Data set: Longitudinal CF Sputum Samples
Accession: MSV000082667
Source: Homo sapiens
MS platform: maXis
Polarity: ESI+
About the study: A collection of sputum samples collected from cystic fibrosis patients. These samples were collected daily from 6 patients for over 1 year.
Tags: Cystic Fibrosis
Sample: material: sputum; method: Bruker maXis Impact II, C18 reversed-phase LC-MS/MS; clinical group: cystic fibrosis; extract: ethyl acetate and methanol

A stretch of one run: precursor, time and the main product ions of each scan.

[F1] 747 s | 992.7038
<peak mz="992.6933" i="100.0"/>
<peak mz="766.5680" i="22.1"/>
<peak mz="792.5943" i="14.1"/>
<peak mz="767.5734" i="10.6"/>
<peak mz="742.5811" i="8.8"/>
<peak mz="793.5977" i="8.6"/>
<peak mz="540.5369" i="7.8"/>
<peak mz="538.5247" i="7.0"/>
<peak mz="740.5600" i="6.3"/>
<peak mz="665.6231" i="6.0"/>

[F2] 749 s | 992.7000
<peak mz="992.7039" i="100.0"/>
<peak mz="792.5900" i="15.8"/>
<peak mz="794.5944" i="9.8"/>
<peak mz="743.6025" i="9.0"/>
<peak mz="540.5334" i="7.9"/>
<peak mz="740.5494" i="7.4"/>
<peak mz="137.0560" i="7.0"/>
<peak mz="521.5220" i="6.7"/>
<peak mz="766.5654" i="6.2"/>
<peak mz="768.5941" i="6.2"/>

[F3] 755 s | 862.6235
<peak mz="520.5098" i="100.0"/>
<peak mz="540.5328" i="78.2"/>
<peak mz="522.5207" i="72.9"/>
<peak mz="264.2686" i="57.1"/>
<peak mz="184.0717" i="38.4"/>
<peak mz="521.5134" i="26.3"/>
<peak mz="541.5354" i="25.8"/>
<peak mz="844.6193" i="20.1"/>
<peak mz="502.4968" i="19.2"/>
<peak mz="860.6139" i="15.8"/>

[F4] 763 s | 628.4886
<peak mz="560.4997" i="100.0"/>
<peak mz="561.5107" i="40.4"/>
<peak mz="563.5084" i="12.2"/>
<peak mz="195.0959" i="8.6"/>
<peak mz="282.2813" i="8.6"/>
<peak mz="339.2129" i="7.7"/>
<peak mz="281.1816" i="7.6"/>
<peak mz="202.1380" i="7.6"/>
<peak mz="139.0688" i="7.5"/>
<peak mz="405.2904" i="7.5"/>

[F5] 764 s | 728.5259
<peak mz="184.0719" i="100.0"/>
<peak mz="339.2855" i="12.1"/>
<peak mz="146.9801" i="10.6"/>
<peak mz="728.5157" i="10.3"/>
<peak mz="669.4389" i="9.3"/>
<peak mz="337.2715" i="8.3"/>
<peak mz="545.4521" i="6.6"/>
<peak mz="666.4836" i="5.6"/>
<peak mz="542.4863" i="5.4"/>
<peak mz="523.4748" i="4.9"/>

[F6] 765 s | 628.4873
<peak mz="560.4988" i="100.0"/>
<peak mz="561.5013" i="38.7"/>
<peak mz="295.1502" i="12.5"/>
<peak mz="562.5093" i="9.4"/>
<peak mz="267.1223" i="8.2"/>
<peak mz="254.1024" i="8.1"/>
<peak mz="265.2722" i="7.7"/>
<peak mz="309.1641" i="7.1"/>
<peak mz="381.3015" i="6.8"/>
<peak mz="285.1217" i="6.6"/>

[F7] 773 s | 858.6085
<peak mz="184.0728" i="100.0"/>
<peak mz="520.5109" i="14.4"/>
<peak mz="264.2700" i="13.2"/>
<peak mz="855.6911" i="10.7"/>
<peak mz="858.6172" i="9.0"/>
<peak mz="856.7185" i="7.2"/>
<peak mz="854.6899" i="6.6"/>
<peak mz="185.0742" i="5.5"/>
<peak mz="186.0722" i="5.3"/>
<peak mz="673.5206" i="4.9"/>

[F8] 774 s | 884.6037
<peak mz="184.0724" i="100.0"/>
<peak mz="884.6094" i="86.7"/>
<peak mz="880.7032" i="11.2"/>
<peak mz="185.0733" i="9.9"/>
<peak mz="881.6988" i="6.9"/>
<peak mz="697.5274" i="5.6"/>
<peak mz="361.2674" i="5.1"/>
<peak mz="283.0148" i="5.1"/>
<peak mz="294.1842" i="4.9"/>
<peak mz="575.4193" i="3.9"/>

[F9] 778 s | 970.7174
<peak mz="628.6053" i="100.0"/>
<peak mz="629.6077" i="72.9"/>
<peak mz="264.2651" i="72.2"/>
<peak mz="630.6163" i="68.1"/>
<peak mz="631.6099" i="39.8"/>
<peak mz="952.7139" i="32.4"/>
<peak mz="265.2698" i="29.9"/>
<peak mz="966.6903" i="28.3"/>
<peak mz="610.5964" i="27.6"/>
<peak mz="967.6991" i="21.6"/>

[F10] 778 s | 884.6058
<peak mz="884.6003" i="100.0"/>
<peak mz="184.0732" i="85.9"/>
<peak mz="283.0230" i="13.9"/>
<peak mz="881.7221" i="12.5"/>
<peak mz="185.0757" i="8.1"/>
<peak mz="305.9774" i="6.7"/>
<peak mz="826.6701" i="6.5"/>
<peak mz="882.6836" i="6.4"/>
<peak mz="285.1549" i="6.3"/>
<peak mz="880.6858" i="5.8"/>

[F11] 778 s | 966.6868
<peak mz="628.6041" i="100.0"/>
<peak mz="966.6927" i="71.3"/>
<peak mz="952.7024" i="62.4"/>
<peak mz="766.5698" i="53.5"/>
<peak mz="264.2649" i="44.8"/>
<peak mz="629.6005" i="26.3"/>
<peak mz="282.2793" i="24.1"/>
<peak mz="794.5679" i="22.0"/>
<peak mz="808.5825" i="18.8"/>
<peak mz="610.5950" i="16.3"/>

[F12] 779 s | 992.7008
<peak mz="992.7053" i="100.0"/>
<peak mz="766.5696" i="17.9"/>
<peak mz="792.5854" i="6.4"/>
<peak mz="780.5555" i="5.9"/>
<peak mz="796.6130" i="4.8"/>
<peak mz="793.5897" i="4.6"/>
<peak mz="723.4799" i="3.4"/>
<peak mz="743.5820" i="3.4"/>
<peak mz="666.6421" i="3.3"/>
<peak mz="987.6747" i="3.0"/>

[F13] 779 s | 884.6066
<peak mz="884.6099" i="100.0"/>
<peak mz="184.0716" i="66.4"/>
<peak mz="881.7283" i="8.6"/>
<peak mz="881.6956" i="7.5"/>
<peak mz="185.0795" i="6.0"/>
<peak mz="698.5073" i="5.2"/>
<peak mz="818.5270" i="5.0"/>
<peak mz="882.5865" i="4.7"/>
<peak mz="821.6064" i="4.6"/>
<peak mz="505.3046" i="4.4"/>

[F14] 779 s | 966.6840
<peak mz="628.6010" i="100.0"/>
<peak mz="966.6746" i="51.5"/>
<peak mz="766.5748" i="30.7"/>
<peak mz="264.2672" i="29.7"/>
<peak mz="952.7079" i="26.5"/>
<peak mz="629.6086" i="15.8"/>
<peak mz="767.5808" i="15.8"/>
<peak mz="793.5864" i="15.4"/>
<peak mz="610.5947" i="14.8"/>
<peak mz="782.5584" i="13.2"/>

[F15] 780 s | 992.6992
<peak mz="992.6979" i="100.0"/>
<peak mz="792.5738" i="7.4"/>
<peak mz="184.0728" i="4.8"/>
<peak mz="782.5679" i="4.2"/>
<peak mz="766.5672" i="4.1"/>
<peak mz="793.5915" i="3.6"/>
<peak mz="728.5083" i="3.2"/>
<peak mz="780.5609" i="3.0"/>
<peak mz="265.0075" i="2.9"/>
<peak mz="86.0971" i="2.8"/>

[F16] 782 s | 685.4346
<peak mz="685.4346" i="100.0"/>
<peak mz="609.3990" i="2.1"/>
<peak mz="553.3342" i="2.1"/>
<peak mz="151.0722" i="1.7"/>
<peak mz="551.3862" i="1.7"/>
<peak mz="291.1594" i="1.5"/>
<peak mz="529.4658" i="1.4"/>
<peak mz="131.0424" i="1.4"/>
<peak mz="295.1493" i="1.3"/>
<peak mz="399.1880" i="1.3"/>

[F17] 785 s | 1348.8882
<peak mz="685.4378" i="100.0"/>
<peak mz="686.4390" i="59.9"/>
<peak mz="1348.8859" i="16.9"/>
<peak mz="687.4327" i="13.3"/>
<peak mz="742.5601" i="6.2"/>
<peak mz="834.6087" i="5.7"/>
<peak mz="780.5412" i="5.5"/>
<peak mz="792.5969" i="4.1"/>
<peak mz="791.5676" i="3.5"/>
<peak mz="663.4645" i="3.5"/>

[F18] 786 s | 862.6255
<peak mz="264.2708" i="100.0"/>
<peak mz="520.5092" i="95.6"/>
<peak mz="184.0716" i="68.5"/>
<peak mz="540.5336" i="54.2"/>
<peak mz="522.5253" i="53.6"/>
<peak mz="860.6047" i="33.1"/>
<peak mz="502.4996" i="31.1"/>
<peak mz="521.5035" i="20.8"/>
<peak mz="844.6255" i="20.7"/>
<peak mz="793.5731" i="20.6"/>

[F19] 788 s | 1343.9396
<peak mz="663.4549" i="100.0"/>
<peak mz="664.4585" i="68.0"/>
<peak mz="685.4322" i="65.5"/>
<peak mz="686.4366" i="27.1"/>
<peak mz="665.4603" i="16.0"/>
<peak mz="680.4831" i="12.9"/>
<peak mz="792.5843" i="7.4"/>
<peak mz="794.6019" i="7.3"/>
<peak mz="676.5519" i="6.0"/>
<peak mz="704.4558" i="5.9"/>

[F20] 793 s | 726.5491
<peak mz="542.4885" i="100.0"/>
<peak mz="184.0713" i="95.8"/>
<peak mz="666.4814" i="87.6"/>
<peak mz="146.9822" i="55.6"/>
<peak mz="337.2719" i="53.9"/>
<peak mz="339.2872" i="38.8"/>
<peak mz="667.4820" i="36.4"/>
<peak mz="726.5543" i="24.6"/>
<peak mz="361.2693" i="20.7"/>
<peak mz="543.4937" i="20.6"/>

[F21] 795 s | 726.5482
<peak mz="184.0727" i="100.0"/>
<peak mz="666.4782" i="75.4"/>
<peak mz="542.4875" i="54.1"/>
<peak mz="339.2878" i="40.6"/>
<peak mz="337.2706" i="39.6"/>
<peak mz="543.4911" i="31.9"/>
<peak mz="667.4814" i="29.6"/>
<peak mz="146.9807" i="25.3"/>
<peak mz="540.4731" i="21.7"/>
<peak mz="668.4813" i="18.2"/>

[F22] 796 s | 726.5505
<peak mz="184.0725" i="100.0"/>
<peak mz="666.4803" i="75.4"/>
<peak mz="542.4882" i="55.1"/>
<peak mz="337.2723" i="54.3"/>
<peak mz="339.2897" i="47.7"/>
<peak mz="146.9818" i="28.4"/>
<peak mz="543.4918" i="27.3"/>
<peak mz="540.4708" i="26.2"/>
<peak mz="667.4835" i="25.7"/>
<peak mz="361.2713" i="19.7"/>

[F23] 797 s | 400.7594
<peak mz="184.0738" i="100.0"/>
<peak mz="274.0115" i="12.5"/>
<peak mz="335.1641" i="10.4"/>
<peak mz="256.0043" i="8.4"/>
<peak mz="185.0135" i="8.0"/>
<peak mz="219.0650" i="8.0"/>
<peak mz="264.2664" i="7.9"/>
<peak mz="189.0054" i="7.3"/>
<peak mz="170.9928" i="7.1"/>
<peak mz="320.7277" i="6.9"/>

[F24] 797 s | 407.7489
<peak mz="184.0742" i="100.0"/>
<peak mz="355.1915" i="94.6"/>
<peak mz="335.1641" i="71.7"/>
<peak mz="333.1568" i="68.7"/>
<peak mz="86.0980" i="48.3"/>
<peak mz="199.0261" i="41.6"/>
<peak mz="189.0061" i="40.9"/>
<peak mz="174.9903" i="38.7"/>
<peak mz="185.0141" i="37.7"/>
<peak mz="337.1806" i="32.3"/>

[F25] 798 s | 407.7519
<peak mz="335.1680" i="100.0"/>
<peak mz="355.1930" i="81.5"/>
<peak mz="189.0029" i="66.7"/>
<peak mz="163.0146" i="52.9"/>
<peak mz="184.0737" i="52.4"/>
<peak mz="333.1625" i="47.3"/>
<peak mz="353.1743" i="46.3"/>
<peak mz="185.0120" i="40.6"/>
<peak mz="347.1877" i="36.3"/>
<peak mz="181.0243" i="30.6"/>

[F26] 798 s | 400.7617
<peak mz="184.0723" i="100.0"/>
<peak mz="264.2644" i="13.5"/>
<peak mz="335.1582" i="13.2"/>
<peak mz="256.0011" i="12.6"/>
<peak mz="370.2476" i="11.6"/>
<peak mz="388.2534" i="10.4"/>
<peak mz="86.0969" i="9.5"/>
<peak mz="185.0751" i="8.9"/>
<peak mz="379.7579" i="8.4"/>
<peak mz="333.1491" i="7.9"/>

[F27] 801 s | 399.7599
<peak mz="184.0728" i="100.0"/>
<peak mz="256.0036" i="52.1"/>
<peak mz="335.1668" i="45.3"/>
<peak mz="264.2660" i="40.0"/>
<peak mz="274.0122" i="23.0"/>
<peak mz="293.1539" i="22.8"/>
<peak mz="312.0290" i="22.7"/>
<peak mz="388.2497" i="22.1"/>
<peak mz="336.1711" i="20.5"/>
<peak mz="355.1914" i="20.5"/>

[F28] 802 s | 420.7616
<peak mz="355.1952" i="100.0"/>
<peak mz="335.1649" i="87.5"/>
<peak mz="184.0728" i="39.4"/>
<peak mz="337.1894" i="33.3"/>
<peak mz="339.2198" i="32.2"/>
<peak mz="336.1689" i="26.1"/>
<peak mz="359.1634" i="22.8"/>
<peak mz="356.1953" i="22.3"/>
<peak mz="274.0118" i="20.1"/>
<peak mz="215.9541" i="18.5"/>

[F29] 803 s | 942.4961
<peak mz="366.1356" i="100.0"/>
<peak mz="657.2332" i="75.9"/>
<peak mz="292.0997" i="38.9"/>
<peak mz="520.5076" i="29.0"/>
<peak mz="538.5112" i="27.1"/>
<peak mz="602.5817" i="25.4"/>
<peak mz="658.2495" i="23.2"/>
<peak mz="168.0630" i="23.0"/>
<peak mz="204.0907" i="21.4"/>
<peak mz="939.4922" i="21.4"/>

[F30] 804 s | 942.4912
<peak mz="366.1388" i="100.0"/>
<peak mz="657.2306" i="66.7"/>
<peak mz="204.0849" i="28.0"/>
<peak mz="292.1009" i="24.3"/>
<peak mz="274.0890" i="23.2"/>
<peak mz="658.2363" i="22.1"/>
<peak mz="520.5024" i="20.3"/>
<peak mz="602.5893" i="17.7"/>
<peak mz="367.1410" i="15.3"/>
<peak mz="521.5031" i="14.7"/>

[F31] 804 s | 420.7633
<peak mz="355.1924" i="100.0"/>
<peak mz="357.2314" i="83.0"/>
<peak mz="339.2203" i="81.2"/>
<peak mz="335.1644" i="71.5"/>
<peak mz="337.1835" i="34.5"/>
<peak mz="331.2104" i="29.3"/>
<peak mz="353.1888" i="25.4"/>
<peak mz="321.2055" i="23.1"/>
<peak mz="358.2262" i="22.3"/>
<peak mz="340.2231" i="21.0"/>

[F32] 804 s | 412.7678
<peak mz="339.2142" i="100.0"/>
<peak mz="335.1637" i="86.4"/>
<peak mz="184.0714" i="83.6"/>
<peak mz="357.2306" i="70.3"/>
<peak mz="337.2027" i="69.2"/>
<peak mz="355.1938" i="54.1"/>
<peak mz="347.1885" i="44.4"/>
<peak mz="256.0043" i="38.1"/>
<peak mz="319.1931" i="35.3"/>
<peak mz="371.2572" i="29.6"/>

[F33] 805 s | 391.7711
<peak mz="339.2199" i="100.0"/>
<peak mz="337.2040" i="83.3"/>
<peak mz="357.2336" i="45.4"/>
<peak mz="331.2155" i="41.3"/>
<peak mz="321.2122" i="35.9"/>
<peak mz="264.2627" i="32.5"/>
<peak mz="216.9762" i="29.8"/>
<peak mz="184.0741" i="29.0"/>
<peak mz="355.2136" i="27.7"/>
<peak mz="362.2558" i="25.1"/>

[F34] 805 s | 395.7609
<peak mz="337.2036" i="100.0"/>
<peak mz="331.2125" i="39.6"/>
<peak mz="319.1938" i="28.7"/>
<peak mz="313.2041" i="23.1"/>
<peak mz="216.9776" i="22.4"/>
<peak mz="343.1906" i="18.6"/>
<peak mz="295.1895" i="18.0"/>
<peak mz="124.9995" i="14.8"/>
<peak mz="163.0188" i="10.8"/>
<peak mz="332.2177" i="10.6"/>

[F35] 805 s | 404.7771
<peak mz="335.1651" i="100.0"/>
<peak mz="339.2210" i="61.4"/>
<peak mz="331.2145" i="50.9"/>
<peak mz="337.1997" i="46.4"/>
<peak mz="184.0713" i="32.5"/>
<peak mz="336.1728" i="32.1"/>
<peak mz="355.1985" i="28.7"/>
<peak mz="319.1916" i="27.0"/>
<peak mz="385.2704" i="18.5"/>
<peak mz="343.1906" i="17.5"/>

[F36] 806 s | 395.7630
<peak mz="337.2064" i="100.0"/>
<peak mz="343.1959" i="70.9"/>
<peak mz="313.2048" i="50.9"/>
<peak mz="331.2185" i="43.5"/>
<peak mz="190.9636" i="36.1"/>
<peak mz="184.0719" i="30.5"/>
<peak mz="86.0957" i="28.2"/>
<peak mz="95.0869" i="26.8"/>
<peak mz="349.2263" i="26.3"/>
<peak mz="339.2209" i="25.5"/>

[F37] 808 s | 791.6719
<peak mz="605.5479" i="100.0"/>
<peak mz="606.5522" i="60.1"/>
<peak mz="603.5354" i="24.6"/>
<peak mz="184.0731" i="18.9"/>
<peak mz="607.5540" i="12.2"/>
<peak mz="788.6184" i="11.5"/>
<peak mz="604.5327" i="11.5"/>
<peak mz="791.6685" i="11.4"/>
<peak mz="789.6071" i="8.1"/>
<peak mz="787.6128" i="6.4"/>

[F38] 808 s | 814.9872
<peak mz="184.0722" i="100.0"/>
<peak mz="366.1397" i="19.6"/>
<peak mz="274.0897" i="15.1"/>
<peak mz="812.6102" i="14.2"/>
<peak mz="629.5521" i="9.8"/>
<peak mz="138.0549" i="6.9"/>
<peak mz="185.0753" i="6.9"/>
<peak mz="168.0665" i="6.4"/>
<peak mz="312.1900" i="5.5"/>
<peak mz="292.1060" i="5.4"/>

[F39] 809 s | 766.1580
<peak mz="184.0724" i="100.0"/>
<peak mz="766.1667" i="31.6"/>
<peak mz="627.5306" i="31.3"/>
<peak mz="762.5823" i="24.6"/>
<peak mz="577.5154" i="16.6"/>
<peak mz="204.0853" i="15.6"/>
<peak mz="185.0769" i="11.6"/>
<peak mz="274.0896" i="11.5"/>
<peak mz="578.5187" i="10.6"/>
<peak mz="763.5862" i="10.1"/>

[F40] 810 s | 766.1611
<peak mz="184.0730" i="100.0"/>
<peak mz="627.5341" i="43.5"/>
<peak mz="129.1011" i="27.4"/>
<peak mz="766.1512" i="23.0"/>
<peak mz="762.5878" i="19.1"/>
<peak mz="366.1388" i="16.5"/>
<peak mz="204.0890" i="14.4"/>
<peak mz="763.5941" i="13.8"/>
<peak mz="762.0095" i="11.1"/>
<peak mz="577.5319" i="11.0"/>

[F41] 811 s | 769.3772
<peak mz="184.0723" i="100.0"/>
<peak mz="766.4143" i="16.6"/>
<peak mz="766.1652" i="16.5"/>
<peak mz="769.3887" i="13.7"/>
<peak mz="766.9207" i="12.7"/>
<peak mz="627.5277" i="11.0"/>
<peak mz="274.0942" i="7.8"/>
<peak mz="129.1000" i="7.5"/>
<peak mz="766.5609" i="7.2"/>
<peak mz="767.4070" i="7.1"/>

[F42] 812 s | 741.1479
<peak mz="184.0733" i="100.0"/>
<peak mz="102.0564" i="16.7"/>
<peak mz="120.0839" i="14.4"/>
<peak mz="666.3586" i="13.7"/>
<peak mz="658.0258" i="12.5"/>
<peak mz="706.0936" i="12.0"/>
<peak mz="599.5068" i="11.7"/>
<peak mz="648.2594" i="10.9"/>
<peak mz="544.1406" i="10.7"/>
<peak mz="199.1763" i="10.4"/>

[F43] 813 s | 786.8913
<peak mz="184.0733" i="100.0"/>
<peak mz="605.5498" i="98.2"/>
<peak mz="603.5333" i="65.5"/>
<peak mz="784.5950" i="34.9"/>
<peak mz="777.8925" i="25.9"/>
<peak mz="606.5602" i="21.2"/>
<peak mz="604.5345" i="20.5"/>
<peak mz="641.3541" i="17.4"/>
<peak mz="632.3375" i="17.0"/>
<peak mz="366.1405" i="15.8"/>

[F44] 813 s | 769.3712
<peak mz="184.0724" i="100.0"/>
<peak mz="766.9208" i="30.6"/>
<peak mz="766.4170" i="30.2"/>
<peak mz="766.1559" i="19.8"/>
<peak mz="120.0794" i="17.4"/>
<peak mz="765.9103" i="15.6"/>
<peak mz="656.0355" i="12.0"/>
<peak mz="766.6597" i="11.7"/>
<peak mz="628.5297" i="11.4"/>
<peak mz="767.0204" i="10.6"/>

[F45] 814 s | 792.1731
<peak mz="605.5480" i="100.0"/>
<peak mz="606.5558" i="41.1"/>
<peak mz="184.0722" i="18.3"/>
<peak mz="603.5417" i="14.3"/>
<peak mz="607.5598" i="12.4"/>
<peak mz="136.0755" i="8.4"/>
<peak mz="727.4432" i="7.7"/>
<peak mz="789.7247" i="7.6"/>
<peak mz="788.6079" i="7.6"/>
<peak mz="771.4185" i="7.3"/>

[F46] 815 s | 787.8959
<peak mz="184.0716" i="100.0"/>
<peak mz="605.5516" i="93.2"/>
<peak mz="606.5514" i="44.8"/>
<peak mz="420.0525" i="35.8"/>
<peak mz="603.5345" i="29.8"/>
<peak mz="784.5963" i="24.2"/>
<peak mz="785.5840" i="15.2"/>
<peak mz="185.0762" i="14.8"/>
<peak mz="366.1446" i="13.7"/>
<peak mz="421.0555" i="12.7"/>

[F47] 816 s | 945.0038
<peak mz="944.9921" i="100.0"/>
<peak mz="366.1374" i="66.1"/>
<peak mz="722.7199" i="41.8"/>
<peak mz="820.9929" i="41.5"/>
<peak mz="533.5599" i="37.5"/>
<peak mz="770.2770" i="32.9"/>
<peak mz="885.3627" i="31.3"/>
<peak mz="846.0513" i="30.2"/>
<peak mz="779.0713" i="29.6"/>
<peak mz="913.3743" i="28.0"/>

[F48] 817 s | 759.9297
<peak mz="184.0728" i="100.0"/>
<peak mz="657.2369" i="10.9"/>
<peak mz="138.0604" i="9.6"/>
<peak mz="204.0885" i="9.3"/>
<peak mz="366.1381" i="8.9"/>
<peak mz="538.5129" i="8.6"/>
<peak mz="168.0617" i="8.5"/>
<peak mz="274.0832" i="6.5"/>
<peak mz="292.1082" i="6.5"/>
<peak mz="520.5021" i="6.4"/>
